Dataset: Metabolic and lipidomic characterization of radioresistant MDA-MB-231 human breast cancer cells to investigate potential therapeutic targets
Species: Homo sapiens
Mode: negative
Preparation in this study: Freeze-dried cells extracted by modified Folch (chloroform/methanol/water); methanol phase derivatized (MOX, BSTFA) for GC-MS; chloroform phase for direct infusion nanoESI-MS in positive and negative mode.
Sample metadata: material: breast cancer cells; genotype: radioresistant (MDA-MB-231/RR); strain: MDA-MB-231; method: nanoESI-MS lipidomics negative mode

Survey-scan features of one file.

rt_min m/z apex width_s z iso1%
1.45 776.5 3.1e3 9 1 68
1.45 605.0 2.9e3 9 - -
1.45 592.1 6.0e3 7 - -
1.45 888.6 3.5e3 10 - -
1.45 1041.5 3.3e3 8 1 92
1.45 1088.1 2.8e3 12 - -
1.45 567.1 5.7e3 9 - -
1.45 631.0 5.0e3 4 - -
1.45 635.0 3.0e3 7 - -
1.46 578.2 6.8e3 6 - -
1.46 761.3 6.4e3 10 - -
1.46 582.1 6.1e3 3 - -
1.46 1067.1 4.5e3 14 - -
1.46 784.0 4.3e3 5 - -
1.46 588.9 4.2e3 3 - -
1.46 560.5 3.7e3 1 - -
1.46 722.6 3.6e3 5 - -
1.46 747.2 3.5e3 2 - -
1.46 623.2 3.3e3 11 - -
1.46 814.2 2.9e3 3 - -
1.46 630.3 3.7e3 4 - -
1.46 832.9 3.3e3 4 - -
1.46 640.0 5.7e3 2 - -
1.46 551.3 3.8e3 3 - -
1.46 642.0 3.7e3 18 - -
1.46 624.1 3.3e3 7 - -
1.46 1036.1 3.0e3 4 - -
1.46 745.7 2.9e3 3 - -
1.46 716.5 2.9e3 4 - -
1.46 758.1 5.4e3 1 - -
1.46 1067.4 4.0e3 9 - -
1.46 551.2 3.9e3 7 - -
1.46 628.3 3.4e3 11 - -
1.46 830.5 3.2e3 10 - -
1.46 744.6 3.1e3 4 - -
1.46 1085.9 3.1e3 6 - -
1.46 1036.6 3.0e3 13 - -
1.46 1089.9 2.8e3 2 - -
1.46 610.5 7.1e3 3 - -
1.46 611.8 7.0e3 16 - -
1.46 632.9 4.1e3 10 - -
1.46 1041.8 3.8e3 13 - -
1.47 597.3 4.4e3 11 - -
1.47 632.9 4.0e3 2 - -
1.47 766.5 3.7e3 3 - -
1.47 864.6 3.4e3 5 - -
1.47 624.0 3.4e3 10 - -
1.47 632.3 4.6e3 10 - -
1.47 820.4 4.1e3 4 - -
1.47 552.6 3.4e3 4 - -
1.47 1041.3 3.4e3 14 - -
1.47 883.6 3.4e3 3 1 56
1.47 582.8 6.7e3 12 - -
1.47 576.0 5.8e3 12 - -
1.47 775.7 4.0e3 7 - -
1.47 1060.9 3.2e3 11 - -
1.47 764.7 2.9e3 3 - -
1.47 1072.7 2.8e3 3 - -
1.47 597.8 4.6e3 6 - -
1.47 593.4 4.5e3 2 - -
1.47 551.0 4.2e3 4 - -
1.47 552.2 4.1e3 11 - -
1.47 831.9 3.6e3 5 - -
1.47 616.9 3.6e3 2 - -
1.47 576.9 3.5e3 8 - -
1.47 863.3 3.3e3 1 - -
1.47 1088.5 3.3e3 9 1 92
1.47 601.2 3.0e3 4 - -
1.47 773.6 2.9e3 6 - -
1.48 750.6 3.9e3 11 - -
1.48 640.0 3.8e3 5 - -
1.48 887.9 3.6e3 1 - -
1.48 510.4 3.0e3 1 - -
1.48 588.6 3.0e3 2 - -
1.48 820.6 2.9e3 2 - -
1.48 558.3 4.1e3 2 - -
1.48 1040.5 4.2e3 3 - -
1.48 549.1 3.0e3 9 - -
1.48 758.0 5.4e3 10 - -
1.48 567.1 5.1e3 2 - -
1.48 538.0 5.0e3 8 - -
1.48 606.4 4.7e3 1 - -
1.48 591.2 4.5e3 6 - -
1.48 790.0 4.2e3 2 - -
1.48 1038.5 3.6e3 17 1 91
1.48 888.6 3.4e3 8 - -
1.48 831.3 3.3e3 6 - -
1.48 808.4 6.2e3 9 - -
1.48 861.6 4.7e3 3 - -
1.48 617.0 4.3e3 11 - -
1.48 512.3 3.3e3 2 - -
1.48 749.3 3.3e3 1 - -
1.48 1042.9 3.2e3 3 - -
1.48 1013.3 3.1e3 4 - -
1.48 804.9 3.0e3 5 - -
1.49 560.9 6.7e3 4 - -
1.49 808.9 5.6e3 7 1 79
1.49 580.2 5.1e3 2 - -
1.49 556.9 5.0e3 8 - -
1.49 597.3 4.5e3 8 - -
1.49 630.7 4.5e3 2 - -
1.49 634.2 3.9e3 13 - -
1.49 533.9 3.6e3 3 - -
1.49 625.1 3.1e3 8 - -
1.49 886.3 4.3e3 3 - -
1.49 630.0 3.8e3 5 - -
1.49 864.7 3.1e3 4 - -
1.49 634.9 2.9e3 7 - -
1.49 745.5 2.9e3 14 - -
1.49 539.2 5.7e3 7 - -
1.49 560.6 5.1e3 3 - -
1.49 887.6 5.0e3 3 - -
1.49 616.8 3.9e3 2 - -
1.49 816.4 3.2e3 4 1 59
1.49 511.4 3.1e3 2 - -
1.49 746.7 2.8e3 1 - -
1.49 606.9 6.6e3 7 - -
1.49 719.7 4.8e3 2 - -
1.49 639.2 3.0e3 8 - -
1.49 582.3 6.3e3 6 - -
1.49 626.2 4.0e3 7 - -
1.49 1062.0 3.4e3 10 - -
1.49 1063.3 3.4e3 3 - -
1.49 746.5 3.2e3 7 - -
1.49 600.8 3.1e3 6 1 57
1.49 1058.6 2.9e3 9 - -
1.50 609.7 5.5e3 4 - -
1.50 609.4 5.3e3 2 - -
1.50 790.0 4.1e3 1 - -
1.50 744.5 3.6e3 2 - -
1.50 616.4 5.9e3 1 - -
1.50 557.2 5.1e3 4 - -
1.50 509.1 4.9e3 3 - -
1.50 766.4 2.9e3 3 - -
1.50 612.9 6.5e3 14 - -
1.50 863.6 4.0e3 4 - -
1.50 1064.5 3.6e3 19 - -
1.50 1069.0 3.5e3 2 - -
1.50 552.3 3.2e3 1 - -
1.50 533.2 3.0e3 7 - -
1.50 557.8 3.0e3 2 - -
1.50 613.9 5.6e3 18 - -
1.50 569.2 3.2e3 8 - -
1.50 716.5 2.8e3 3 - -
1.50 638.0 2.8e3 9 - -
1.51 790.6 6.1e3 5 1 33
1.51 887.6 5.7e3 3 - -
1.51 534.4 5.1e3 2 - -
1.51 599.5 4.6e3 9 - -
1.51 804.3 3.3e3 6 - -
1.51 538.9 5.2e3 2 - -
1.51 593.4 4.6e3 4 - -
1.51 1087.5 3.8e3 2 - -
1.51 776.5 3.4e3 7 - -
1.51 628.1 3.0e3 7 - -
1.51 816.4 2.9e3 5 1 82
1.51 838.5 2.8e3 4 - -
1.51 766.6 4.1e3 5 1 65
1.51 1041.8 3.8e3 3 - -
1.51 1030.1 3.3e3 8 - -
1.51 812.4 3.1e3 3 - -
1.51 1059.2 2.8e3 1 1 105
1.51 618.1 4.1e3 4 - -
1.51 775.5 4.0e3 4 - -
1.51 610.7 6.6e3 1 - -
1.51 509.1 4.6e3 12 - -
1.51 836.8 3.7e3 1 - -
1.51 539.9 3.6e3 1 - -
1.51 758.5 3.4e3 2 - -
1.51 634.9 3.1e3 9 - -
1.51 1039.8 2.9e3 3 - -
1.51 636.1 2.9e3 3 - -
1.51 548.0 2.8e3 11 - -
1.52 615.5 5.5e3 2 - -
1.52 1066.8 5.5e3 10 - -
1.52 613.9 5.1e3 2 - -
1.52 633.1 4.6e3 5 - -
1.52 1014.6 3.2e3 6 - -
1.52 764.4 3.0e3 7 - -
1.52 805.5 4.5e3 13 - -
1.52 831.3 4.4e3 5 - -
1.52 868.4 2.8e3 1 - -
1.52 607.2 6.8e3 7 - -
1.52 719.6 4.7e3 7 - -
1.52 835.6 4.6e3 5 - -
1.52 593.0 3.7e3 6 - -
1.52 774.5 3.7e3 5 - -
1.52 511.2 3.6e3 2 - -
1.52 640.8 3.2e3 16 - -
1.52 568.1 6.0e3 7 - -
1.52 783.7 4.0e3 9 - -
1.52 589.0 3.6e3 9 - -
1.52 605.1 3.4e3 11 - -
1.52 590.2 6.1e3 10 - -
1.52 818.3 5.4e3 3 - -
1.52 784.1 5.4e3 2 - -
1.52 806.9 5.1e3 2 - -
1.52 600.2 5.0e3 2 - -
1.52 762.0 4.1e3 3 - -
1.52 792.4 3.2e3 12 - -
1.52 722.3 3.1e3 5 - -
1.52 628.3 2.9e3 6 - -
1.52 643.1 2.9e3 7 - -
1.52 1059.8 2.8e3 4 - -
1.53 568.2 6.7e3 7 - -
1.53 759.2 5.3e3 8 - -
1.53 597.1 4.8e3 6 - -
1.53 551.0 4.0e3 8 - -
1.53 831.8 4.0e3 24 - -
1.53 775.6 3.9e3 6 - -
1.53 1068.5 3.8e3 13 - -
1.53 621.9 3.2e3 3 - -
1.53 759.6 6.5e3 1 - -
1.53 761.5 6.0e3 6 - -
1.53 606.6 5.8e3 5 - -
1.53 567.5 4.4e3 3 - -
1.53 639.9 4.4e3 1 - -
1.53 508.9 4.2e3 3 - -
1.53 538.2 4.2e3 1 - -
1.53 581.2 4.0e3 4 - -
1.53 749.7 3.8e3 3 - -
1.53 1040.2 3.3e3 3 1 84
1.53 627.2 2.8e3 6 - -
1.53 539.0 5.9e3 5 - -
1.53 810.0 5.6e3 6 - -
1.53 833.2 3.9e3 14 - -
1.53 818.0 3.6e3 1 1 56
1.53 693.5 3.5e3 4 - -
1.53 861.6 3.5e3 5 1 63
1.53 557.6 3.0e3 2 - -
1.53 556.7 4.9e3 12 - -
1.53 744.6 3.5e3 4 - -
1.53 808.5 6.2e3 3 - -
1.53 748.6 5.7e3 5 - -
1.53 550.1 5.3e3 11 - -
1.53 758.2 4.7e3 2 - -
1.53 614.9 4.3e3 11 - -
1.53 598.0 3.6e3 1 - -
1.54 567.1 6.0e3 13 - -
1.54 600.0 5.1e3 11 1 48
1.54 835.8 3.7e3 1 1 75
1.54 534.2 3.5e3 6 - -
1.54 1042.6 3.1e3 6 - -
1.54 844.4 3.0e3 4 - -
1.54 537.6 6.5e3 1 - -
1.54 616.4 5.6e3 2 - -
1.54 587.6 5.3e3 6 - -
1.54 509.4 4.2e3 2 - -
1.54 634.1 3.7e3 5 - -
1.54 1039.3 3.6e3 17 - -
1.54 1064.5 3.6e3 3 - -
1.54 658.9 3.3e3 7 1 61
1.54 1038.8 2.9e3 10 - -
1.54 886.5 6.7e3 4 - -
1.54 722.6 3.9e3 8 - -
1.54 549.6 3.8e3 4 - -
1.54 844.4 3.8e3 6 - -
1.54 591.6 3.6e3 3 - -
1.54 864.5 3.3e3 5 - -
1.54 1060.4 3.0e3 14 - -
1.54 778.5 2.9e3 2 1 71
1.54 789.4 6.9e3 8 - -
1.54 592.2 5.9e3 10 - -
1.54 607.4 5.4e3 7 - -
1.54 580.2 5.3e3 9 - -
1.54 819.3 4.9e3 5 - -
1.54 719.6 4.8e3 3 - -
1.54 766.6 3.7e3 3 1 67
1.54 791.3 3.4e3 11 - -
1.54 1041.0 3.1e3 3 - -
1.54 637.0 2.9e3 6 - -
1.54 1063.9 2.9e3 7 - -
1.55 534.4 4.8e3 2 - -
1.55 558.1 4.4e3 4 - -
1.55 836.5 3.9e3 8 1 64
1.55 746.5 3.3e3 3 - -
1.55 1059.1 3.0e3 11 1 100
1.55 533.0 2.9e3 4 - -
1.55 593.2 4.2e3 5 - -
1.55 578.9 4.1e3 4 - -
1.55 552.3 3.7e3 2 - -
1.55 1040.4 3.6e3 4 - -
1.55 811.1 3.5e3 4 1 58
1.55 1012.6 3.0e3 6 - -
1.55 1070.0 3.0e3 11 1 74
1.55 759.6 5.5e3 3 - -
1.55 863.6 4.6e3 4 - -
1.55 1040.5 4.2e3 13 - -
1.55 762.2 4.1e3 6 - -
1.55 608.9 6.6e3 1 - -
1.55 595.1 5.7e3 2 - -
1.55 721.5 2.9e3 3 - -
1.55 615.2 4.8e3 9 - -
1.55 834.6 4.8e3 7 - -
1.55 511.1 4.2e3 9 - -
1.55 693.6 3.1e3 3 - -
1.55 581.5 2.9e3 1 - -
1.56 582.1 5.3e3 9 - -
1.56 535.7 5.0e3 3 - -
1.56 592.4 4.6e3 1 - -
1.56 631.1 4.3e3 4 - -
1.56 816.4 3.3e3 4 - -
1.56 818.4 5.8e3 6 - -
1.56 885.2 4.1e3 1 - -
1.56 635.1 3.2e3 7 - -
1.56 816.1 3.1e3 1 - -
1.56 761.6 6.3e3 3 - -
1.56 576.4 4.3e3 3 - -
1.56 630.9 4.3e3 10 - -
1.56 721.5 3.6e3 9 - -
1.56 833.8 3.5e3 2 - -
1.56 644.1 3.3e3 2 - -
1.56 1088.5 3.0e3 4 - -
1.56 627.3 2.9e3 6 - -
1.56 587.8 4.8e3 5 - -
1.56 774.4 4.5e3 9 - -
1.56 835.5 4.0e3 4 - -
1.56 773.7 2.8e3 5 - -
1.56 589.2 4.3e3 6 - -
1.56 764.6 3.4e3 3 - -
1.56 766.4 3.3e3 7 1 71
1.56 619.1 3.0e3 5 - -
1.56 604.3 3.0e3 2 - -
1.57 608.0 7.0e3 4 - -
1.57 748.6 6.4e3 4 1 54
1.57 783.9 4.7e3 9 - -
1.57 632.0 4.4e3 1 - -
1.57 835.5 4.3e3 3 - -
1.57 831.5 3.9e3 3 - -
1.57 636.1 3.3e3 8 - -
1.57 861.5 3.3e3 5 - -
1.57 1039.2 3.1e3 15 - -
1.57 764.4 3.1e3 6 - -
1.57 1067.0 3.0e3 1 - -
1.57 864.6 2.9e3 4 1 63
1.57 759.7 5.6e3 1 - -
1.57 719.6 5.0e3 8 - -
1.57 806.7 4.7e3 4 - -
1.57 1068.4 4.0e3 2 1 91
1.57 576.2 4.7e3 3 - -
1.57 640.1 4.1e3 9 - -
1.57 534.2 3.9e3 6 - -
1.57 551.7 3.2e3 2 - -
1.57 611.5 5.1e3 4 - -
1.57 820.4 3.6e3 4 - -
1.57 1044.7 3.1e3 3 - -
1.57 549.0 2.9e3 6 - -
1.57 1012.4 2.9e3 11 1 88
1.58 539.1 5.4e3 3 1 45
1.58 552.1 4.3e3 5 - -
1.58 1041.6 3.9e3 6 - -
1.58 1061.3 3.4e3 6 - -
1.58 508.9 5.7e3 1 1 53
1.58 863.6 4.4e3 6 - -
1.58 626.1 4.0e3 7 - -
1.58 638.1 3.0e3 5 - -
1.58 614.0 6.5e3 7 - -
1.58 538.1 5.9e3 5 - -
1.58 557.1 5.5e3 5 - -
1.58 750.6 4.5e3 6 - -
1.58 551.1 3.8e3 3 - -
1.58 774.6 3.6e3 3 - -
1.58 1040.3 3.5e3 3 - -
1.58 655.1 3.3e3 7 - -
1.58 641.1 3.3e3 12 - -
1.58 1096.1 3.2e3 2 - -
1.58 760.8 6.9e3 8 - -
1.58 558.4 5.8e3 10 - -
1.58 549.7 3.6e3 4 - -
1.58 1067.7 4.8e3 2 - -
1.59 831.4 3.4e3 4 - -
1.59 776.6 3.1e3 4 - -
1.59 569.2 2.9e3 6 - -
1.59 790.4 6.2e3 6 1 35
1.59 567.1 6.0e3 6 - -
1.59 590.2 4.9e3 3 - -
1.59 810.0 3.7e3 2 1 71
1.59 745.6 3.0e3 13 - -
1.59 601.1 2.9e3 9 - -
1.59 806.7 5.0e3 8 - -
1.59 559.6 5.0e3 7 - -
1.59 1014.4 4.5e3 2 1 43
1.59 819.5 4.4e3 9 - -
1.59 533.3 3.8e3 1 - -
1.59 1039.8 3.6e3 4 - -
1.59 575.4 3.1e3 5 - -
1.59 1042.8 3.0e3 14 - -
1.59 744.5 2.9e3 4 - -
1.59 558.0 4.7e3 6 - -
1.59 617.0 4.4e3 5 - -
1.59 1030.6 4.2e3 2 - -
1.59 1068.5 3.9e3 8 - -
1.59 550.4 3.9e3 6 - -
1.59 606.2 4.0e3 2 - -
1.59 1068.3 3.4e3 2 - -
1.59 1088.7 3.1e3 7 - -
1.60 592.1 6.7e3 6 - -
1.60 1038.4 3.4e3 6 - -
1.60 656.2 3.2e3 9 - -
1.60 830.7 3.0e3 2 - -
